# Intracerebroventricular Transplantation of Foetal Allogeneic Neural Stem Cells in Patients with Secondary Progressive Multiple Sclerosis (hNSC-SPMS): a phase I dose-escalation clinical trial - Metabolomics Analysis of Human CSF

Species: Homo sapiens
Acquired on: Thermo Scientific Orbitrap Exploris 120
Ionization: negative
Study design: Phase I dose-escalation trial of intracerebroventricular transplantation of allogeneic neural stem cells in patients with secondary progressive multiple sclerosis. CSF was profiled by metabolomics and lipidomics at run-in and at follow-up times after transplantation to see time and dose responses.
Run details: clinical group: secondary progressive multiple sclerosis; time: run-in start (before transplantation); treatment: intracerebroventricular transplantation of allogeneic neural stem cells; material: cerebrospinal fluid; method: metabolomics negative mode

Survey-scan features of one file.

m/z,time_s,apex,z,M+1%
297.0651,122,6.2e4,-,-
277.1445,122,5.7e5,-,-
270.2075,122,5.2e5,-,-
427.0325,122,3.6e5,-,-
429.0293,122,1.6e5,-,-
183.1027,122,7.9e4,-,-
226.8013,122,6.7e4,-,-
381.2316,123,1.1e6,-,-
158.0612,123,7.6e5,-,-
417.2107,123,7.2e5,1,26
175.0764,123,1.8e5,-,-
269.8894,123,1.2e5,-,-
391.0557,123,1.2e5,-,-
366.1634,123,2.3e5,-,-
271.8877,123,1.1e5,-,-
497.1287,123,7.7e4,-,-
163.0765,123,1.1e6,-,-
321.2106,123,7.3e5,-,-
225.7958,123,5.6e5,-,-
256.2363,123,2.5e5,-,-
243.1602,123,1.6e5,-,-
433.0121,123,1.4e5,-,-
454.0515,123,1.4e5,-,-
276.1134,123,1.3e5,-,-
191.0714,123,1.2e5,-,-
445.1383,123,9.5e4,-,-
251.1140,123,8.7e4,-,-
428.0323,123,8.4e4,-,-
378.2938,123,8.4e4,-,-
371.0839,123,7.9e4,-,-
219.1026,123,7.8e4,-,-
134.8649,124,1.0e6,-,-
215.1653,124,9.0e5,-,-
221.8005,124,9.0e5,-,-
357.0138,124,7.9e5,1,26
316.0749,124,5.2e5,-,-
383.1748,124,4.3e5,-,-
335.1354,124,3.5e5,-,-
443.1958,124,3.4e5,-,-
283.0495,124,3.0e5,-,-
521.1372,124,2.9e5,-,-
256.0542,124,2.6e5,-,-
411.0013,124,2.0e5,-,-
227.0219,124,1.8e5,-,-
257.0513,124,1.5e5,-,-
361.2780,124,1.3e5,-,-
669.1204,124,1.0e5,1,68
501.1105,124,9.1e4,-,-
729.1411,124,9.0e4,1,69
117.0198,124,7.2e4,-,-
430.1816,124,6.8e4,-,-
345.2282,124,6.4e4,-,-
167.8367,124,3.1e5,-,-
245.8450,124,2.8e5,-,-
211.1272,124,1.6e5,-,-
174.8872,124,1.4e5,-,-
249.8406,124,1.3e5,-,-
418.3255,124,1.3e5,-,-
171.8318,124,1.2e5,-,-
285.2071,124,1.2e5,-,-
431.2278,124,1.1e5,-,-
549.2897,124,1.0e5,-,-
241.0026,124,8.2e4,-,-
173.8290,124,7.5e4,-,-
403.2703,124,7.4e4,-,-
732.0302,124,7.4e4,-,-
305.0315,124,1.1e6,-,-
291.0159,124,7.2e5,-,-
352.0331,124,7.2e5,-,-
378.0532,124,7.0e5,-,-
631.1228,124,6.8e5,-,-
301.0410,124,4.7e5,-,-
177.0557,124,2.8e5,-,-
390.2948,124,2.5e5,-,-
155.0017,124,1.9e5,-,-
284.2676,124,1.7e5,-,-
397.0607,124,1.5e5,-,-
94.9251,124,1.4e5,-,-
329.2335,124,1.3e5,-,-
158.9105,124,1.2e5,-,-
330.2916,124,1.0e5,-,-
718.0274,124,9.6e4,-,-
761.5811,124,9.4e4,-,-
594.1230,124,9.0e4,-,-
282.9951,124,8.5e4,-,-
160.9076,124,7.0e4,-,-
112.0517,124,6.7e4,-,-
233.1183,124,6.5e4,-,-
457.2113,124,6.4e4,-,-
229.1809,124,7.3e5,-,-
241.1809,124,1.1e5,-,-
98.9068,124,9.5e4,-,-
857.6748,124,8.0e4,-,-
187.0976,124,7.4e4,-,-
191.1077,124,6.7e4,-,-
595.1175,124,6.2e4,-,-
275.1141,125,1.2e6,1,10
237.1496,125,1.1e6,1,16
237.0440,125,7.4e5,-,-
469.2926,125,1.4e5,-,-
